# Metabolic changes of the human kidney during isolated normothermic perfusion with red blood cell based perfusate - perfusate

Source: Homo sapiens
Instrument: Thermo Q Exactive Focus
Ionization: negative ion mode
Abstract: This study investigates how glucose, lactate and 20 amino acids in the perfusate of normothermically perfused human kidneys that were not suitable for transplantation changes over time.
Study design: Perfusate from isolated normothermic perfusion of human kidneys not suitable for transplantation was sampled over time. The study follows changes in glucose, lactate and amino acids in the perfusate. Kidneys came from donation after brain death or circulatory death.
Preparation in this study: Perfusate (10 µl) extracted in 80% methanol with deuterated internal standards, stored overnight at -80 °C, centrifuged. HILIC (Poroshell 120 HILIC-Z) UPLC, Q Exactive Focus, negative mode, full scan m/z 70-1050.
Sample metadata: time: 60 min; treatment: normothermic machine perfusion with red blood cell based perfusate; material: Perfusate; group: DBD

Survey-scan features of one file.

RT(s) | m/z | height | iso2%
529 | 137.035 | 7.9e4 | -
529 | 411.109 | 5.8e4 | -
530 | 140.986 | 7.9e4 | -
530 | 176.983 | 8.0e4 | -
530 | 125.900 | 3.6e4 | -
532 | 186.017 | 3.8e4 | -
532 | 285.085 | 3.6e4 | -
533 | 201.113 | 6.3e4 | -
534 | 98.967 | 7.3e4 | -
534 | 214.047 | 5.1e4 | -
534 | 144.045 | 3.2e4 | -
535 | 158.061 | 4.4e4 | -
536 | 140.986 | 8.4e4 | -
536 | 96.986 | 5.6e4 | -
537 | 149.047 | 5.1e4 | -
537 | 125.900 | 3.2e4 | -
537 | 171.077 | 5.0e4 | -
537 | 178.072 | 3.7e4 | -
538 | 119.070 | 3.2e4 | -
538 | 177.096 | 5.7e4 | -
538 | 140.986 | 8.8e4 | -
538 | 364.055 | 3.3e4 | -
539 | 125.900 | 3.7e4 | -
539 | 191.031 | 3.1e4 | -
539 | 162.077 | 3.0e4 | -
540 | 227.960 | 4.5e4 | -
541 | 119.069 | 3.7e4 | -
541 | 173.056 | 7.4e4 | -
543 | 150.039 | 5.8e4 | -
543 | 154.965 | 1.9e5 | -
543 | 287.081 | 9.1e4 | -
545 | 214.021 | 6.1e4 | -
545 | 339.093 | 1.3e5 | -
545 | 431.140 | 4.8e4 | -
545 | 230.047 | 3.5e4 | -
546 | 140.986 | 9.5e4 | -
546 | 119.000 | 3.7e4 | -
547 | 125.900 | 3.0e4 | -
547 | 243.135 | 7.4e4 | -
547 | 167.021 | 3.9e4 | -
549 | 140.986 | 9.3e4 | -
549 | 130.957 | 3.0e4 | -
549 | 434.115 | 5.2e4 | -
549 | 306.130 | 5.0e4 | -
551 | 125.900 | 3.2e4 | -
552 | 209.041 | 4.1e4 | -
553 | 402.088 | 1.6e5 | -
553 | 140.986 | 9.3e4 | -
554 | 140.986 | 9.7e4 | -
554 | 126.905 | 8.1e4 | -
555 | 292.115 | 1.0e5 | -
555 | 399.114 | 7.4e4 | -
555 | 326.087 | 3.5e4 | -
555 | 375.069 | 5.5e4 | -
555 | 119.000 | 3.9e4 | -
556 | 287.081 | 7.4e4 | -
557 | 119.069 | 4.0e4 | -
558 | 186.060 | 4.1e4 | -
558 | 119.070 | 3.6e4 | -
558 | 141.066 | 3.3e4 | -
559 | 270.034 | 3.4e4 | -
562 | 96.986 | 5.6e4 | -
563 | 287.081 | 7.9e4 | -
563 | 218.103 | 3.3e4 | -
565 | 119.000 | 4.2e4 | -
565 | 247.050 | 1.2e5 | -
566 | 332.083 | 2.1e5 | -
568 | 140.986 | 1.1e5 | -
570 | 262.069 | 1.0e5 | -
570 | 265.044 | 6.1e4 | -
570 | 202.048 | 4.8e4 | -
570 | 276.054 | 3.8e4 | -
570 | 467.152 | 8.0e4 | -
571 | 411.093 | 4.2e4 | -
571 | 131.037 | 3.8e4 | -
571 | 206.010 | 3.1e4 | -
572 | 198.074 | 7.7e4 | -
572 | 140.972 | 3.0e4 | -
573 | 208.985 | 2.8e5 | -
573 | 229.119 | 2.5e5 | -
573 | 126.003 | 6.5e4 | -
575 | 230.122 | 3.0e4 | -
575 | 96.986 | 5.6e4 | -
575 | 135.030 | 3.5e4 | -
577 | 187.097 | 2.7e5 | -
577 | 135.030 | 4.0e4 | -
578 | 91.003 | 5.3e4 | -
578 | 220.971 | 6.9e4 | -
579 | 135.030 | 5.2e4 | -
580 | 96.986 | 5.4e4 | -
580 | 160.061 | 8.0e4 | -
580 | 101.981 | 5.2e4 | -
581 | 196.059 | 8.0e4 | -
582 | 142.975 | 3.1e4 | -
584 | 135.029 | 8.3e4 | -
585 | 140.973 | 3.1e4 | -
586 | 118.999 | 4.3e4 | -
586 | 140.972 | 3.5e4 | -
587 | 346.992 | 1.7e5 | -
587 | 213.012 | 5.3e4 | -
587 | 157.976 | 4.6e4 | -
588 | 119.070 | 4.3e4 | -
588 | 141.062 | 3.2e4 | -
589 | 158.989 | 3.9e4 | -
589 | 173.957 | 3.8e4 | -
590 | 147.049 | 1.3e5 | -
591 | 232.979 | 7.8e4 | -
591 | 140.972 | 3.5e4 | -
591 | 143.991 | 4.5e4 | -
593 | 189.997 | 7.1e4 | -
594 | 116.035 | 7.7e4 | -
595 | 223.020 | 1.6e5 | -
595 | 96.986 | 4.3e4 | -
595 | 141.061 | 3.5e4 | -
595 | 224.096 | 6.6e4 | -
596 | 428.102 | 1.4e5 | -
596 | 143.021 | 1.2e5 | -
596 | 119.069 | 4.5e4 | -
597 | 144.975 | 3.8e4 | -
597 | 149.045 | 8.5e4 | -
597 | 140.973 | 3.5e4 | -
597 | 332.047 | 3.4e4 | -
598 | 235.973 | 2.6e5 | -
598 | 181.009 | 8.6e4 | -
598 | 450.084 | 5.7e4 | -
598 | 204.970 | 3.1e4 | -
598 | 392.042 | 3.4e4 | -
599 | 135.030 | 2.3e5 | -
600 | 118.999 | 4.2e4 | -
601 | 145.098 | 1.3e5 | -
601 | 140.986 | 6.2e4 | -
603 | 119.000 | 4.7e4 | -
603 | 222.134 | 4.4e4 | -
603 | 187.072 | 1.5e5 | -
603 | 236.971 | 1.4e5 | -
605 | 216.036 | 3.3e4 | -
606 | 368.081 | 1.9e5 | -
606 | 341.108 | 4.5e4 | -
606 | 401.129 | 7.1e4 | -
606 | 225.061 | 4.6e4 | -
606 | 201.025 | 7.7e4 | -
606 | 96.986 | 4.9e4 | -
607 | 217.003 | 1.2e5 | -
609 | 135.030 | 2.5e5 | -
609 | 217.029 | 1.5e5 | -
609 | 180.059 | 1.1e5 | -
609 | 404.104 | 1.1e5 | -
609 | 119.000 | 4.7e4 | -
610 | 140.986 | 5.0e4 | -
610 | 122.032 | 3.4e4 | -
610 | 243.055 | 5.0e4 | -
611 | 326.109 | 4.9e4 | -
611 | 278.981 | 4.9e4 | -
612 | 172.061 | 3.3e4 | -
613 | 144.030 | 5.9e4 | -
613 | 241.082 | 4.4e4 | -
613 | 377.085 | 3.3e4 | -
613 | 135.030 | 2.6e5 | -
613 | 187.097 | 1.3e5 | -
613 | 171.066 | 1.7e5 | -
616 | 119.070 | 4.8e4 | -
616 | 127.076 | 3.1e4 | -
616 | 123.988 | 7.1e4 | -
617 | 615.174 | 4.1e4 | -
618 | 122.032 | 3.7e4 | -
619 | 157.061 | 4.1e4 | -
619 | 154.965 | 2.1e5 | -
619 | 153.992 | 4.6e4 | -
620 | 304.078 | 7.0e4 | -
620 | 308.060 | 5.1e4 | -
621 | 90.047 | 4.9e4 | -
621 | 298.114 | 6.8e4 | -
622 | 177.077 | 3.2e4 | -
622 | 91.031 | 3.5e4 | -
623 | 158.046 | 1.6e5 | -
623 | 173.072 | 4.9e4 | -
623 | 154.947 | 5.0e4 | -
624 | 158.046 | 1.5e5 | -
624 | 375.126 | 5.8e4 | -
624 | 187.965 | 5.4e4 | -
624 | 184.028 | 4.9e4 | -
624 | 157.970 | 3.5e4 | -
625 | 170.043 | 1.4e5 | -
625 | 132.923 | 5.7e4 | -
625 | 201.113 | 4.6e4 | -
625 | 160.081 | 4.3e4 | -
625 | 115.921 | 2.5e5 | -
625 | 90.047 | 9.3e4 | -
625 | 130.051 | 5.8e4 | -
625 | 116.921 | 3.1e4 | -
626 | 181.014 | 3.0e4 | -
626 | 151.026 | 2.1e5 | -
626 | 370.060 | 9.1e4 | -
626 | 364.019 | 3.5e4 | -
626 | 203.028 | 2.3e5 | -
626 | 173.053 | 5.6e4 | -
626 | 378.136 | 3.3e4 | -
627 | 158.046 | 1.3e5 | -
627 | 89.044 | 1.3e5 | -
627 | 200.054 | 7.3e4 | -
